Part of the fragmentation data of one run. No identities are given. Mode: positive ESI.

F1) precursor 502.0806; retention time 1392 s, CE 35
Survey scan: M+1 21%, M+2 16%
    413.0118 = 100

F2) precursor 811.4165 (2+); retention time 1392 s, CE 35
    666.5932 = 9
    680.0859 = 50
    681.0585 = 10
    736.5806 = 100
    737.4991 = 20
    787.8482 = 10
    788.5464 = 12
    793.2059 = 10
    1164.4923 = 17
    1165.6121 = 10

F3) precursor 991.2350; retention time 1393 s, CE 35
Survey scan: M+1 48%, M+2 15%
    287.1331 = 22
    366.7555 = 4
    462.9924 = 100
    625.2342 = 7
    808.3625 = 3
    828.6195 = 70
    829.2826 = 6
    925.1298 = 4
    959.1191 = 3
    967.7141 = 4

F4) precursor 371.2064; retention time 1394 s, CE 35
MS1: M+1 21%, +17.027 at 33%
    135.1083 = 3
    151.1579 = 5
    191.2018 = 30
    209.1874 = 100
    324.6963 = 4
    327.3904 = 4
    338.8934 = 7
    353.0652 = 33
    355.0379 = 83
    355.8979 = 5

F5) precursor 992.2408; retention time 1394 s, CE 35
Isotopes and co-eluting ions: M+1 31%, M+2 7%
    287.1573 = 26
    463.1598 = 100
    792.4679 = 4
    815.2145 = 4
    828.8479 = 61
    830.0787 = 8
    836.4178 = 4
    837.2048 = 7
    956.2634 = 6
    973.3193 = 5

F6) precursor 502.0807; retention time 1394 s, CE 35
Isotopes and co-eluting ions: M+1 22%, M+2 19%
    413.0528 = 100

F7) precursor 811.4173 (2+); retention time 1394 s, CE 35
    666.0770 = 14
    680.0753 = 51
    681.0321 = 12
    722.4249 = 9
    736.6020 = 100
    737.5036 = 20
    787.8852 = 10
    788.5358 = 12
    1164.5164 = 15
    1165.5383 = 8

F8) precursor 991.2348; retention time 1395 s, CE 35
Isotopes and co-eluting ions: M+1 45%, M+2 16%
    287.1820 = 31
    463.1531 = 100
    652.8941 = 5
    828.4410 = 29
    829.0950 = 40
    892.9990 = 4
    905.5968 = 6
    971.9436 = 3
    973.6533 = 5
    982.4016 = 3

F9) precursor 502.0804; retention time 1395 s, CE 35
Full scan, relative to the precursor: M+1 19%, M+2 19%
    412.9933 = 100

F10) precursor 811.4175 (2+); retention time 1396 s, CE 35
    680.0624 = 49
    681.0212 = 10
    722.3194 = 8
    723.0895 = 8
    736.5763 = 100
    737.5956 = 21
    788.1059 = 15
    793.2060 = 7
    1164.5276 = 15
    1165.5598 = 8

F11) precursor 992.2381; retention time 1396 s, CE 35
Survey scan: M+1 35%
    286.8599 = 15
    463.1711 = 100
    464.1889 = 72
    667.6534 = 23
    810.9575 = 27
    828.8408 = 62
    829.7506 = 62
    867.8931 = 33
    927.4187 = 15
    964.2268 = 15

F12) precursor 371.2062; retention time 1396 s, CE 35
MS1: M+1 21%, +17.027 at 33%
    191.2099 = 10
    209.1347 = 20
    296.3185 = 5
    311.3207 = 5
    326.9124 = 5
    338.9692 = 11
    353.0708 = 58
    354.2447 = 12
    355.0561 = 100
    362.2276 = 6

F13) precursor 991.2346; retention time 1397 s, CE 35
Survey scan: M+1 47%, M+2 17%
    287.1050 = 19
    463.1153 = 100
    464.1158 = 6
    781.8164 = 7
    828.6360 = 43
    829.3035 = 18
    857.0015 = 5
    880.2292 = 7
    937.0636 = 5
    954.1016 = 4

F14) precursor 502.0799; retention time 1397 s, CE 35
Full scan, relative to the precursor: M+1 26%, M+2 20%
    412.9998 = 100

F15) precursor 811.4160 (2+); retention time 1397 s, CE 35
    679.7981 = 24
    680.5233 = 31
    723.1984 = 9
    736.5529 = 100
    737.6020 = 18
    787.8708 = 10
    788.6237 = 12
    1065.5601 = 8
    1164.5625 = 17
    1165.5315 = 10

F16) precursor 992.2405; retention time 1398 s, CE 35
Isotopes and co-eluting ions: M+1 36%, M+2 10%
    287.0551 = 24
    366.9655 = 9
    463.1563 = 100
    681.9502 = 10
    810.5891 = 28
    828.6760 = 53
    829.3976 = 11
    830.3402 = 21
    848.6984 = 9
    954.0808 = 8

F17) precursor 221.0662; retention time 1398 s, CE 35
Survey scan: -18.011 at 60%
    165.0929 = 10
    175.0858 = 69
    177.0850 = 100
    193.0860 = 62
    195.1245 = 12
    200.1556 = 17
    203.1458 = 25
    204.9873 = 48
    206.1481 = 12
    206.9816 = 11

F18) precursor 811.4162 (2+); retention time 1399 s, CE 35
    665.8253 = 10
    680.1144 = 48
    680.9807 = 9
    723.0367 = 10
    736.6038 = 100
    737.4921 = 22
    788.1335 = 19
    793.5554 = 9
    1164.5486 = 20
    1165.6028 = 11

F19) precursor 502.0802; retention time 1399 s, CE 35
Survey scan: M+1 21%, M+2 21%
    413.0132 = 100

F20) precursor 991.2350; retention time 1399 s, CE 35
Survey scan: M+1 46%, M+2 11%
    287.0587 = 25
    463.0188 = 100
    675.3341 = 32
    828.6931 = 75
    829.5100 = 37
    933.7203 = 32
    953.5405 = 37
    959.1721 = 26
    971.5468 = 40
    972.6931 = 24

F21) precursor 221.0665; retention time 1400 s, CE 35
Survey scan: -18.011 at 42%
    175.0796 = 34
    177.0620 = 100
    179.1100 = 5
    179.8828 = 6
    192.9117 = 58
    195.0640 = 10
    199.7741 = 12
    202.8754 = 22
    204.9231 = 26
    210.9865 = 15

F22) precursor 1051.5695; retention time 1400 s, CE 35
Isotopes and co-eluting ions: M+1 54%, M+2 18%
    648.2145 = 64
    679.4585 = 27
    731.6350 = 31
    871.8296 = 66
    888.8894 = 27
    902.3838 = 100
    963.1815 = 49
    1007.2183 = 34
    1011.5236 = 19
    1033.1472 = 76

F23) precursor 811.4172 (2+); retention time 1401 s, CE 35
    666.0863 = 12
    680.1072 = 51
    681.1184 = 7
    722.6351 = 12
    736.5436 = 100
    737.5004 = 19
    787.8898 = 10
    788.5829 = 10
    1164.5848 = 16
    1165.5491 = 10

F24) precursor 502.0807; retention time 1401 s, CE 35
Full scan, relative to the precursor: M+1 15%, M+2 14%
    412.9978 = 100

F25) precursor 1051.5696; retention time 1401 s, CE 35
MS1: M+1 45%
    383.4362 = 20
    416.9613 = 18
    713.2422 = 10
    861.3186 = 25
    884.2468 = 20
    905.6809 = 25
    964.6205 = 13
    977.9292 = 43
    980.3130 = 12
    1008.3601 = 100

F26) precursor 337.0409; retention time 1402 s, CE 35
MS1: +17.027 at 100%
    104.9753 = 15
    123.0038 = 79
    143.9851 = 12
    169.0005 = 7
    215.0167 = 20
    253.1018 = 100
    273.0912 = 7
    301.0619 = 15
    318.9593 = 25
    320.8747 = 32

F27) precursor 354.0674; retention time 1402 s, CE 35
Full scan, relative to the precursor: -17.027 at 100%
    230.9643 = 2
    279.0445 = 4
    293.9590 = 6
    319.2543 = 3
    323.0988 = 7
    336.0347 = 10
    337.0662 = 10
    338.0355 = 100
    339.0819 = 6

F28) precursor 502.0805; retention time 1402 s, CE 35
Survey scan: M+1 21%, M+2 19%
    412.9896 = 100

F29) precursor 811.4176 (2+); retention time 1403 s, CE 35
    665.8953 = 8
    679.8225 = 29
    680.5693 = 27
    722.5975 = 11
    736.5891 = 100
    737.6042 = 20
    788.0994 = 19
    1164.5500 = 16
    1165.5272 = 8
    1221.6260 = 8

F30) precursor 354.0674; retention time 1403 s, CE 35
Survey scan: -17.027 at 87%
    278.9812 = 6
    294.0267 = 6
    310.1945 = 4
    312.0381 = 2
    318.7301 = 2
    323.1255 = 4
    335.2262 = 4
    336.2363 = 4
    337.8954 = 100
    338.9420 = 14

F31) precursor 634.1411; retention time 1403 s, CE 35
    219.0796 = 12
    348.0709 = 100
    415.0839 = 7
    486.0674 = 4
    503.9669 = 5
    505.0013 = 8
    543.0745 = 4
    544.0488 = 4
    575.9665 = 6
    588.0436 = 6

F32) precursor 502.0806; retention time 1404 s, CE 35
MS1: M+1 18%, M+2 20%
    413.0012 = 100

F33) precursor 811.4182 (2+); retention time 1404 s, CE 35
    666.1054 = 13
    679.8568 = 29
    680.5585 = 22
    722.6802 = 16
    736.5783 = 100
    737.5130 = 18
    787.9183 = 10
    788.5185 = 11
    1164.5543 = 19
    1165.5894 = 9

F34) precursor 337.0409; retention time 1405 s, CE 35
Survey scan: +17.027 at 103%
    104.9643 = 12
    123.0329 = 69
    144.0624 = 12
    213.0592 = 6
    214.9673 = 15
    253.0193 = 100
    272.9576 = 7
    301.0072 = 14
    319.0096 = 27
    320.9386 = 27

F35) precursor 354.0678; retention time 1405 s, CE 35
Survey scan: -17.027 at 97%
    294.0473 = 3
    307.7231 = 2
    335.4049 = 2
    336.0467 = 2
    336.8887 = 3
    337.9418 = 100
    338.9008 = 18

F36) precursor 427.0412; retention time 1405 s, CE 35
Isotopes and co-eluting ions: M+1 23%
    278.1561 = 14
    297.0493 = 3
    382.1264 = 5
    391.1713 = 5
    394.9135 = 6
    408.2835 = 4
    409.2588 = 12
    410.3921 = 15
    411.0410 = 100
    412.1098 = 14

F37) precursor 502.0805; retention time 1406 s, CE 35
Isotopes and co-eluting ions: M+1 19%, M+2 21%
    412.9904 = 100

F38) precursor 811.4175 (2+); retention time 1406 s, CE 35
    666.1411 = 13
    680.0906 = 52
    681.0088 = 8
    736.5931 = 100
    737.5354 = 18
    787.9448 = 11
    788.7844 = 7
    793.1458 = 7
    1164.5665 = 17
    1165.5894 = 9

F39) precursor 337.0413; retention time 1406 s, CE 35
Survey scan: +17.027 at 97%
    105.0620 = 10
    123.0025 = 71
    144.0549 = 9
    215.0723 = 12
    253.0521 = 100
    260.9944 = 7
    273.0587 = 6
    300.9153 = 13
    318.9840 = 30
    320.8984 = 42

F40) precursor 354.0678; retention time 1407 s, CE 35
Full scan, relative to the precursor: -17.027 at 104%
    279.0751 = 5
    287.1190 = 3
    293.9924 = 5
    314.9382 = 7
    323.1289 = 6
    336.0279 = 5
    337.0230 = 12
    337.9795 = 100
    339.0652 = 10
    345.0020 = 3

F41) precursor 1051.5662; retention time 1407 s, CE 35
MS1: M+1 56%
    682.7711 = 15
    723.1097 = 100
    888.8829 = 67
    971.2224 = 76
    1021.4249 = 88
    1033.3789 = 98

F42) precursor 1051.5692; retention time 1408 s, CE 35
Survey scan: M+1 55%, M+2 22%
    349.9746 = 41
    417.1574 = 15
    467.3727 = 19
    653.6270 = 100
    919.5789 = 56
    946.6262 = 30

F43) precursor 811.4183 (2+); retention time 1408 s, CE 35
    666.0748 = 16
    680.0984 = 52
    723.0868 = 10
    736.5921 = 100
    737.4905 = 22
    787.8906 = 11
    788.6619 = 12
    793.1968 = 8
    1164.5312 = 16
    1165.6096 = 12

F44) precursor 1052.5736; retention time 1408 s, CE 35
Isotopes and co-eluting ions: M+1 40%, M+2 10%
    499.1655 = 20
    559.8619 = 100
    588.8531 = 44
    677.1123 = 24
    678.0950 = 74
    837.0857 = 28
    937.3376 = 30
    962.0959 = 56
    999.1526 = 72
    1030.6216 = 35

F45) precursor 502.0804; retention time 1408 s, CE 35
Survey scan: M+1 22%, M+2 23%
    413.0294 = 100

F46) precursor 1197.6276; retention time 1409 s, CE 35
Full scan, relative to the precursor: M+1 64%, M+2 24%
    810.9218 = 47
    972.9191 = 10
    1089.7532 = 21
    1176.6743 = 100

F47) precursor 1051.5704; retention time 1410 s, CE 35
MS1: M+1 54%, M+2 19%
    584.9090 = 27
    895.3607 = 100
    980.4917 = 14
    981.7788 = 39

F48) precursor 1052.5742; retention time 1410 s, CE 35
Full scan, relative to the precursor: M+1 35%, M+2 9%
    417.4301 = 52
    551.5552 = 42
    708.0634 = 57
    744.4802 = 59
    799.5016 = 30
    837.2295 = 100
    998.2388 = 93
    1004.1841 = 36
    1007.9231 = 95
    1037.8827 = 48

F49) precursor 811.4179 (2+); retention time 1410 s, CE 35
    666.5439 = 9
    680.1006 = 54
    681.0753 = 10
    722.6915 = 13
    736.5851 = 100
    737.4736 = 21
    787.8612 = 11
    788.5677 = 14
    1164.5356 = 20
    1165.5750 = 11

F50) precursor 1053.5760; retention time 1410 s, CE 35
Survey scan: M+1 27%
    551.2217 = 34
    585.0272 = 31
    662.8339 = 37
    678.1855 = 64
    687.1946 = 79
    894.3248 = 60
    898.5139 = 93
    972.3934 = 100
    1008.2506 = 49
    1034.7345 = 63

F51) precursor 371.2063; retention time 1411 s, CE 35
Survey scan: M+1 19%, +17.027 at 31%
    191.1244 = 15
    209.1707 = 11
    311.1719 = 3
    325.1230 = 6
    328.8270 = 3
    339.1050 = 10
    342.9857 = 6
    353.0841 = 38
    355.0459 = 100
    356.0179 = 6

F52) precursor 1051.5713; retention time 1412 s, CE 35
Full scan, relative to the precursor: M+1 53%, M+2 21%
    325.0849 = 96
    801.2933 = 100
    1023.5350 = 60

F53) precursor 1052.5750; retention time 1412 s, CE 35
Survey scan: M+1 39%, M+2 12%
    525.1047 = 16
    661.8539 = 20
    728.5329 = 36
    837.1761 = 51
    870.9670 = 41
    920.5690 = 29
    975.9114 = 68
    989.4165 = 23
    1008.4114 = 100
    1028.4512 = 68

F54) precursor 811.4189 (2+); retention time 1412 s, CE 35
    666.1115 = 20
    679.8595 = 45
    680.5884 = 45
    722.5929 = 18
    736.3718 = 100
    737.0190 = 77
    788.1110 = 27
    1065.5396 = 13
    1164.5829 = 20
    1165.5583 = 15

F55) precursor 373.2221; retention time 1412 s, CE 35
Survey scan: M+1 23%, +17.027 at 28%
    119.1354 = 6
    135.1507 = 7
    164.1634 = 8
    175.0902 = 8
    193.1048 = 11
    211.1612 = 100
    327.0731 = 7
    355.1693 = 24
    356.9898 = 27
    363.7831 = 5

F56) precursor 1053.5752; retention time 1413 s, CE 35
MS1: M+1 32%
    619.1770 = 100
    716.7822 = 45
    793.1533 = 65
    805.1744 = 50
    865.0371 = 71
    865.6841 = 46
    933.4501 = 75
    991.8302 = 61
    1017.1758 = 46
    1035.7477 = 78

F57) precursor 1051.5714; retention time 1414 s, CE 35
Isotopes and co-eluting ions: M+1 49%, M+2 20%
    571.0818 = 67
    635.9358 = 49
    751.1796 = 54
    753.5097 = 36
    805.0558 = 100
    1002.8220 = 22
    1007.6338 = 36
    1033.2773 = 32

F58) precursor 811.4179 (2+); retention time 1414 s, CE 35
    666.0544 = 13
    679.8256 = 27
    680.6201 = 31
    736.5876 = 100
    737.5607 = 15
    787.8306 = 9
    788.6055 = 12
    1065.4717 = 9
    1164.5062 = 18
    1165.5515 = 8

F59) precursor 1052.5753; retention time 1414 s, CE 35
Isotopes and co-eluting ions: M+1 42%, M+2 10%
    585.6654 = 96
    611.2491 = 57
    713.7830 = 100
    803.0909 = 73
    846.0286 = 100
    924.5999 = 44
    1023.1447 = 59
    1025.5278 = 40
    1026.1710 = 58
    1045.0758 = 93

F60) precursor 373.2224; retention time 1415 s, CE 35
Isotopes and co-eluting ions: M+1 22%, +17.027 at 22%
    149.1695 = 12
    164.1922 = 32
    211.2225 = 86
    327.0540 = 16
    341.0805 = 20
    345.1160 = 27
    346.2378 = 11
    355.1946 = 90
    356.9043 = 100
    358.0010 = 18

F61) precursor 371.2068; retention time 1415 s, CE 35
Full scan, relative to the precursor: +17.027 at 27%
    143.0514 = 5
    144.9941 = 4
    208.9987 = 6
    325.0810 = 7
    327.0709 = 6
    338.9283 = 5
    343.9451 = 4
    353.0370 = 46
    353.9906 = 3
    355.0203 = 100

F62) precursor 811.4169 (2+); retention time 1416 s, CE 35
    666.1517 = 14
    679.8046 = 30
    680.4135 = 23
    736.5911 = 100
    737.5242 = 21
    787.9167 = 11
    788.5766 = 11
    793.1666 = 9
    1164.5083 = 15
    1165.5123 = 10

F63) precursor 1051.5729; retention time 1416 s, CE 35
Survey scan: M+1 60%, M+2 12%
    741.1836 = 33
    776.4597 = 29
    797.2924 = 38
    809.1761 = 41
    853.3259 = 21
    867.4803 = 17
    902.3671 = 14
    905.5038 = 62
    945.0834 = 33
    961.2836 = 100

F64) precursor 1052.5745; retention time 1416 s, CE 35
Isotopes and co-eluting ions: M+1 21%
    571.0925 = 13
    660.9605 = 20
    675.6365 = 19
    681.3433 = 15
    744.6277 = 49
    846.1316 = 16
    983.2260 = 90
    1033.3291 = 14
    1035.0157 = 20
    1035.6195 = 100

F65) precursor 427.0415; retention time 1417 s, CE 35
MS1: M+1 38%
    247.2463 = 3
    278.1223 = 9
    383.0735 = 5
    390.8245 = 4
    395.0601 = 6
    397.0609 = 3
    408.2117 = 4
    409.2911 = 11
    410.9610 = 100
    412.0414 = 13

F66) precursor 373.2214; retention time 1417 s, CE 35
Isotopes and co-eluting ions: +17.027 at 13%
    164.2062 = 19
    211.1133 = 37
    313.1798 = 15
    327.0945 = 25
    328.9742 = 19
    345.0637 = 10
    355.0098 = 63
    356.4193 = 22
    357.1316 = 100
    357.9675 = 11

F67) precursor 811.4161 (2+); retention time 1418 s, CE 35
    666.1144 = 25
    679.8253 = 43
    680.5743 = 57
    722.6422 = 21
    736.2938 = 100
    736.9168 = 90
    737.5363 = 30
    787.9357 = 20
    788.6089 = 21
    1164.4991 = 28

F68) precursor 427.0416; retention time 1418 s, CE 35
    278.1193 = 15
    366.3400 = 4
    381.0261 = 3
    385.9964 = 3
    390.6561 = 3
    395.0506 = 9
    397.0251 = 4
    409.2144 = 15
    410.9339 = 100
    411.9881 = 13

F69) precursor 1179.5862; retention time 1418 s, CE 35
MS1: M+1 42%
    433.2942 = 18
    500.7766 = 29
    555.0135 = 20
    577.1989 = 90
    678.9592 = 100
    819.1333 = 34
    911.2897 = 61
    1017.2229 = 89
    1121.8889 = 64

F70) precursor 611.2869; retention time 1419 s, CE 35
    195.1384 = 13
    366.2825 = 12
    397.2614 = 44
    398.2565 = 100
    399.3195 = 17
    437.2449 = 12
    448.2668 = 46
    449.2300 = 98
    450.1697 = 21
    578.2777 = 29

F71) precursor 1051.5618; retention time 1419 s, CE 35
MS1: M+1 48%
    443.3500 = 55
    459.1493 = 33
    579.4496 = 100
    663.2131 = 31
    820.8502 = 12
    854.2451 = 26
    989.4487 = 17

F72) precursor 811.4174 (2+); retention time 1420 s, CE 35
    665.8381 = 9
    680.0496 = 44
    681.0607 = 11
    736.5657 = 100
    737.5110 = 21
    787.8458 = 10
    788.4478 = 9
    793.1902 = 9
    1164.4863 = 16
    1165.5623 = 10

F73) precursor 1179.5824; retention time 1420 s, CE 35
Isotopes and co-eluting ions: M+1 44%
    465.3362 = 18
    629.0659 = 61
    874.0901 = 32
    911.1281 = 18
    985.4827 = 35
    1017.3191 = 16
    1150.7405 = 27
    1151.7405 = 100
    1155.9087 = 41

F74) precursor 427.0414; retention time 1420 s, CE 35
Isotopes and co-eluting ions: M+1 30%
    278.1439 = 14
    366.1452 = 4
    383.0406 = 3
    391.1334 = 3
    395.1264 = 4
    408.3969 = 3
    409.2544 = 8
    410.3865 = 7
    411.0167 = 100
    412.0318 = 9

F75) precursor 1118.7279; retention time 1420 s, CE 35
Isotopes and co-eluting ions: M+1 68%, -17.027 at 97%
    349.1707 = 9
    353.9727 = 10
    534.9531 = 12
    654.0726 = 20
    859.4786 = 23
    936.0354 = 100
    1039.4226 = 18
    1097.1689 = 45
    1099.2251 = 38
    1104.6256 = 92

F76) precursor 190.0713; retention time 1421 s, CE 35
    134.1348 = 8
    144.0524 = 13
    145.0030 = 26
    149.0853 = 8
    155.0098 = 8
    162.1637 = 18
    169.1254 = 100
    172.1176 = 19
    174.9593 = 36
    178.0329 = 20

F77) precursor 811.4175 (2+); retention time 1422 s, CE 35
    666.1379 = 14
    680.0651 = 50
    680.9767 = 11
    723.0339 = 9
    736.5786 = 100
    737.5061 = 18
    787.8450 = 10
    788.4944 = 12
    1164.5686 = 19
    1165.5660 = 11

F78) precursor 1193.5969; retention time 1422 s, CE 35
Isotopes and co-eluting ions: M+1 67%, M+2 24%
    812.8696 = 25
    849.8672 = 32
    1013.3042 = 22
    1017.2285 = 16
    1060.3853 = 100
    1157.2112 = 17

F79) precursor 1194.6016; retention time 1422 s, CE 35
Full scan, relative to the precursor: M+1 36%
    415.1949 = 38
    453.0814 = 25
    541.3414 = 27
    577.2592 = 100
    589.1454 = 27
    867.3395 = 23
    868.6714 = 18
    885.4348 = 43
    1030.9524 = 40
    1127.3708 = 25

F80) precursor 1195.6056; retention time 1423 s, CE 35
    364.9836 = 47
    398.2678 = 52
    412.9143 = 50
    577.4548 = 67
    578.2866 = 100
    791.0837 = 48
    994.4928 = 67
    1127.6948 = 44
    1140.6768 = 37
    1175.6403 = 38

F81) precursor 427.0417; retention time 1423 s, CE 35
    278.0795 = 17
    287.0644 = 4
    381.1298 = 6
    383.2539 = 4
    395.2749 = 7
    408.1283 = 4
    409.1673 = 5
    410.2840 = 10
    410.9647 = 100
    412.0852 = 10

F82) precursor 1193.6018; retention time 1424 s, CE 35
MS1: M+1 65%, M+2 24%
    1014.6389 = 26
    1029.8398 = 36
    1150.0342 = 100

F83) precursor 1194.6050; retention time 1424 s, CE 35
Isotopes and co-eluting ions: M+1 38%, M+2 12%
    397.1462 = 17
    415.2518 = 22
    577.2249 = 100
    687.2864 = 15
    723.3141 = 26
    739.2161 = 18
    741.3510 = 15
    849.5304 = 13
    885.3472 = 23
    1031.1265 = 30

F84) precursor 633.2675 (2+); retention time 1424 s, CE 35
    414.1068 = 22
    503.0010 = 21
    504.0035 = 100
    543.0356 = 36
    544.2472 = 11
    558.2270 = 22
    586.9197 = 9
    614.4632 = 18
    615.3691 = 22
    617.9980 = 20

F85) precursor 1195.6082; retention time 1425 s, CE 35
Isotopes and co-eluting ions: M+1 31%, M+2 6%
    419.0000 = 68
    578.0804 = 49
    579.0433 = 82
    733.6291 = 97
    870.6193 = 52
    885.4253 = 100
    977.9910 = 76
    1014.2874 = 37
    1032.3516 = 37
    1177.2770 = 77

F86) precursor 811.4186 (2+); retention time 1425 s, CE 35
    666.1048 = 20
    679.7802 = 46
    680.6735 = 50
    722.6633 = 21
    736.3766 = 100
    737.0532 = 90
    788.1218 = 31
    1065.5269 = 12
    1164.5651 = 24
    1165.5869 = 16

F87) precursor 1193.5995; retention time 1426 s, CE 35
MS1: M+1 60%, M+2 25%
    894.0013 = 100
    982.8522 = 24

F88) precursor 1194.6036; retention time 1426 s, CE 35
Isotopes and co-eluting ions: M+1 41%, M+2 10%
    397.3318 = 19
    415.3096 = 73
    577.3721 = 100
    687.2682 = 41
    704.9359 = 16
    723.2137 = 76
    739.2021 = 35
    885.2340 = 31
    977.8516 = 14
    1031.2958 = 47

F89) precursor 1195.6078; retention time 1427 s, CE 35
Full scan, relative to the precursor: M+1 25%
    496.3416 = 53
    543.9065 = 83
    578.3405 = 67
    689.6083 = 65
    713.2646 = 71
    723.3857 = 100
    724.2876 = 51
    832.3523 = 47
    872.0208 = 57
    1032.4994 = 64

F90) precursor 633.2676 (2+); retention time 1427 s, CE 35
    413.3171 = 13
    414.1434 = 25
    503.1750 = 48
    504.0276 = 100
    542.9581 = 37
    557.9153 = 17
    586.9464 = 11
    614.5167 = 10
    615.3187 = 19
    617.9655 = 26

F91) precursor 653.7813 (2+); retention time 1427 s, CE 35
    477.0439 = 100
    478.0204 = 20
    487.0078 = 16
    546.5745 = 12
    547.1804 = 11
    558.9320 = 28
    607.2446 = 51
    622.2266 = 15
    635.2313 = 42
    636.2460 = 13

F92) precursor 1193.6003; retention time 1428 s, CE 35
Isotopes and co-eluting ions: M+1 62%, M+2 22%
    687.1964 = 100
    814.4615 = 24

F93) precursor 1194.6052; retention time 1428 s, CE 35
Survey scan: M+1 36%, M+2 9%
    396.8868 = 82
    415.4084 = 43
    577.3788 = 100
    607.1863 = 23
    630.8970 = 36
    723.2241 = 33
    738.9393 = 24
    1032.0992 = 28
    1152.4149 = 30
    1157.7810 = 58

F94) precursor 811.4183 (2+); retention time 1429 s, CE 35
    666.5390 = 8
    680.1215 = 47
    680.9898 = 11
    722.3757 = 7
    736.5908 = 100
    737.4634 = 18
    788.1538 = 18
    1065.5002 = 7
    1164.5789 = 15
    1165.5315 = 9

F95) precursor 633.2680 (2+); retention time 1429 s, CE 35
    414.0830 = 18
    503.0215 = 24
    503.9594 = 100
    542.8340 = 18
    543.8943 = 20
    558.0903 = 13
    586.9848 = 18
    614.3497 = 14
    615.3150 = 14
    617.9804 = 9

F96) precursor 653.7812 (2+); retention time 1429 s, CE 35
    477.0305 = 100
    478.1189 = 21
    543.3171 = 12
    563.1556 = 18
    572.3084 = 12
    607.2620 = 37
    608.2336 = 15
    612.8632 = 17
    635.0985 = 15
    636.0060 = 16

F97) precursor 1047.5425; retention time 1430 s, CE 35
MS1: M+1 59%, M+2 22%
    397.2795 = 26
    413.2666 = 4
    414.7752 = 15
    415.3778 = 100
    523.3269 = 4
    541.4825 = 4
    559.2456 = 6
    577.2034 = 26
    687.3549 = 4
    723.1177 = 7

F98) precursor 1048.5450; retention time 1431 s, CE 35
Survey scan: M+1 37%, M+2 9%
    397.1990 = 22
    398.2944 = 6
    415.2235 = 100
    416.1798 = 40
    559.2426 = 5
    577.2594 = 27
    578.2604 = 8
    723.0695 = 12
    724.3574 = 3
    885.1704 = 5

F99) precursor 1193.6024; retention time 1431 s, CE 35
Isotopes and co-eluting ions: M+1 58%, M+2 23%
    577.1633 = 13
    687.2676 = 100
    723.3241 = 31
    849.9701 = 18
    1031.5704 = 75
    1096.6550 = 32
    1105.0111 = 19
    1132.8378 = 75

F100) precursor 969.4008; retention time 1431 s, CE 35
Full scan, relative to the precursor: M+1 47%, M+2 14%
    492.2198 = 44
    613.2735 = 21
    645.1004 = 100
    757.2895 = 17
    775.2302 = 22
    789.2551 = 21
    807.1655 = 66
    919.2178 = 18
    937.3102 = 43
    951.3022 = 50

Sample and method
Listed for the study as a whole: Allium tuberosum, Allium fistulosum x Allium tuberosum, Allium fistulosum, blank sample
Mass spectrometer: LTQ-FT (Thermo Fisher Scientific)
Sample: cultivar: Nissatonegi; tissue: leaf; organism: Allium fistulosum
Dataset: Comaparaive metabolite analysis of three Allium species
